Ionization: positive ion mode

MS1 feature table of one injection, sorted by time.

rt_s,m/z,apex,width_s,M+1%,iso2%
7,117.938,2.3e1,5,-,-
7,145.929,2.1e1,5,-,-
14,117.935,2.1e1,7,-,-
16,128.951,3.3e1,10,-,-
18,158.963,6.4e1,27,-,-
18,143.960,2.5e1,4,-,-
23,128.955,3.3e1,3,-,-
27,117.938,2.1e1,13,-,-
31,128.952,4.1e1,12,-,-
31,186.957,2.0e1,12,-,-
33,130.970,3.3e1,6,-,-
33,143.962,2.0e1,4,-,-
41,146.166,3.4e1,4,-,-
42,411.921,8.7e1,4,-,-
42,301.899,4.6e1,4,-,-
42,123.043,4.2e1,4,-,-
42,569.839,3.1e1,4,-,-
42,828.807,2.2e1,3,-,-
43,754.851,8.3e1,4,-,-
43,869.829,7.9e1,3,-,-
43,498.908,7.3e1,4,-,-
43,584.890,6.8e1,4,-,-
43,785.817,6.7e1,3,-,-
43,868.843,6.3e1,2,-,-
43,752.860,6.2e1,4,-,-
43,784.813,5.4e1,4,-,-
43,558.852,5.3e1,2,-,-
43,482.853,5.3e1,4,-,-
43,783.822,5.3e1,3,-,-
43,683.818,5.3e1,3,67,-
43,105.003,4.6e1,5,-,-
43,901.783,4.6e1,3,-,-
43,682.825,4.6e1,3,-,-
43,243.019,4.5e1,5,-,-
43,367.873,4.5e1,4,-,-
43,567.845,4.5e1,3,-,-
43,298.946,3.8e1,4,-,-
43,475.781,3.7e1,3,-,-
43,699.864,3.3e1,2,-,-
43,815.796,3.2e1,4,-,-
43,985.793,3.1e1,4,-,-
43,760.817,3.1e1,3,-,-
43,788.803,3.0e1,4,-,-
43,929.780,2.8e1,3,-,-
43,885.799,2.5e1,3,-,-
43,1128.745,2.4e1,3,-,-
43,730.837,2.3e1,3,-,-
43,1072.755,2.2e1,3,-,-
43,468.908,2.1e1,3,-,-
43,1015.767,2.1e1,3,-,-
43,267.933,2.1e1,2,-,-
43,597.826,2.1e1,3,-,-
43,614.871,8.5e1,3,-,-
43,452.897,8.2e1,3,-,-
43,215.916,8.1e1,4,-,-
43,615.855,7.6e1,4,-,-
43,496.905,7.5e1,4,-,-
43,703.786,6.8e1,3,60,34
43,483.851,6.6e1,4,-,-
43,556.862,6.3e1,4,-,-
43,451.901,6.3e1,4,-,-
43,582.889,6.0e1,3,-,-
43,100.025,5.6e1,4,-,-
43,129.034,5.2e1,4,-,-
43,725.858,5.1e1,3,-,-
43,871.812,5.0e1,3,-,-
43,110.318,4.9e1,3,-,-
43,900.789,4.6e1,3,-,-
43,110.680,4.5e1,3,-,-
43,271.943,4.3e1,4,-,-
43,446.826,4.3e1,4,-,-
43,263.935,4.2e1,4,-,-
43,116.988,4.1e1,4,-,-
43,680.833,4.0e1,3,-,-
43,484.839,3.8e1,4,-,-
43,222.907,3.6e1,4,-,-
43,713.793,3.5e1,4,-,-
43,724.861,3.5e1,4,-,-
43,152.037,3.3e1,2,-,-
43,759.830,3.2e1,3,-,-
43,636.806,2.7e1,3,-,-
43,110.264,2.2e1,3,-,-
43,635.813,2.1e1,3,-,-
44,757.836,6.9e1,3,-,-
44,443.872,6.5e1,4,-,-
44,786.804,6.3e1,3,-,-
44,300.898,6.0e1,4,-,-
44,244.870,6.0e1,4,-,-
44,117.947,4.9e1,4,-,-
44,417.872,3.6e1,4,-,-
44,115.990,3.3e1,4,-,-
44,113.013,2.5e1,3,-,-
44,679.814,2.3e1,4,-,-
44,1013.767,2.2e1,4,-,-
44,149.958,2.1e1,4,-,-
44,955.800,2.0e1,4,-,-
44,296.945,8.0e1,4,-,-
44,256.941,6.1e1,4,-,-
44,497.912,4.6e1,2,-,-
44,712.793,3.7e1,3,-,-
